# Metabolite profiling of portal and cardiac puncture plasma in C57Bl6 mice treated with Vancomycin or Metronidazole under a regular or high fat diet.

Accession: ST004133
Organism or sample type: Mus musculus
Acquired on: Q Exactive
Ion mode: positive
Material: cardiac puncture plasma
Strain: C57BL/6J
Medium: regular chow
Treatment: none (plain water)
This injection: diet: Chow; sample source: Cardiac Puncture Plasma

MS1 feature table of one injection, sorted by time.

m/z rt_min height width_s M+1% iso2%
287.042 2.01 3.1e5 8 - -
74.096 2.02 2.2e6 11 6 -
711.063 2.02 1.2e6 8 15 -
709.066 2.02 6.9e5 10 - -
102.127 2.02 4.6e5 11 - -
340.044 2.02 9.8e5 10 - -
444.054 2.02 8.1e5 9 - -
256.174 2.02 5.4e5 138 - -
342.042 2.02 4.9e5 9 - -
442.057 2.02 3.2e5 8 - -
395.044 2.02 1.8e5 7 - -
184.985 2.03 3.0e5 12 - -
460.266 2.03 2.5e5 11 - -
130.060 2.04 5.4e5 20 - -
276.128 2.05 3.3e5 9 - -
232.153 2.05 1.2e6 7 14 -
369.349 2.06 1.3e6 16 33 -
212.148 2.06 2.5e5 22 - -
478.194 2.06 2.6e5 10 - -
85.039 2.08 2.5e5 17 - -
250.986 2.14 2.9e5 18 - -
269.173 2.21 2.8e5 10 - -
225.998 2.22 7.5e5 6 11 10
206.101 2.22 2.2e5 19 - -
86.096 2.22 1.7e5 16 - -
146.979 2.23 2.2e5 2 - -
201.231 2.24 1.7e5 30 - -
271.152 2.24 1.2e6 6 16 -
289.162 2.25 3.5e5 8 - -
296.183 2.25 3.2e5 5 - -
333.188 2.25 2.9e5 6 - -
372.124 2.28 1.1e6 7 19 5
336.235 2.28 7.6e5 5 20 -
144.981 2.28 4.1e5 2 - -
371.121 2.28 3.0e5 5 - -
112.075 2.28 2.5e5 12 - -
313.160 2.28 1.1e6 4 20 -
158.153 2.28 1.9e5 7 - -
380.334 2.29 2.7e5 3 21 -
195.075 2.29 2.3e5 5 - -
149.059 2.29 2.3e5 5 - -
203.090 2.29 1.5e6 5 9 4
234.132 2.29 7.9e5 3 - -
268.152 2.29 5.4e5 8 - -
205.106 2.29 3.1e5 3 - -
299.144 2.29 2.8e5 2 - -
159.064 2.30 4.5e5 3 - -
135.080 2.30 2.0e5 6 - -
113.059 2.30 1.9e5 6 - -
243.121 2.30 2.4e6 3 12 -
241.142 2.30 2.3e6 2 14 -
315.131 2.30 1.3e6 3 19 -
173.080 2.30 1.2e6 2 9 -
256.225 2.30 1.2e6 2 12 -
277.162 2.30 1.1e6 2 14 -
248.147 2.30 8.4e5 7 - -
137.059 2.30 8.2e5 2 - -
225.111 2.30 7.9e5 3 8 19
155.069 2.30 7.8e5 3 10 -
172.169 2.30 3.6e5 2 - -
150.090 2.30 3.6e5 2 - -
489.206 2.30 3.5e5 2 24 -
127.075 2.30 2.6e5 2 - -
141.054 2.30 2.4e5 3 - -
163.074 2.30 2.2e5 3 - -
181.085 2.30 2.2e5 4 - -
373.137 2.30 1.8e5 2 - -
123.080 2.31 2.4e6 3 10 -
175.147 2.31 7.4e5 2 18 -
95.085 2.31 4.2e5 3 - -
258.204 2.31 2.9e5 2 - -
190.143 2.31 2.9e5 2 - -
391.147 2.31 2.3e5 3 - -
81.069 2.31 2.3e5 4 - -
265.080 2.31 2.0e5 2 - -
211.168 2.31 1.8e6 2 14 -
193.158 2.31 1.3e6 2 17 -
173.116 2.31 1.3e6 2 10 -
273.251 2.31 1.2e6 2 17 -
155.106 2.31 1.0e6 2 12 -
137.095 2.31 4.2e5 2 - -
645.287 2.31 3.6e5 2 41 -
345.142 2.31 2.7e5 2 - -
278.158 2.31 2.5e5 2 - -
109.101 2.31 2.0e5 3 - -
254.209 2.31 1.9e5 2 - -
119.085 2.31 1.7e5 3 - -
263.147 2.32 2.5e6 3 13 -
285.129 2.32 1.1e6 3 20 -
153.090 2.32 1.1e6 2 8 -
141.090 2.32 9.6e5 6 - -
363.217 2.32 8.4e5 10 - -
197.153 2.32 6.3e5 2 13 -
559.170 2.32 5.0e5 2 34 -
166.085 2.32 4.9e5 2 - -
261.131 2.32 4.8e5 3 - -
179.142 2.32 4.7e5 2 - -
438.376 2.32 4.0e5 3 28 -
105.090 2.32 3.9e5 3 - -
87.080 2.32 3.6e5 3 - -
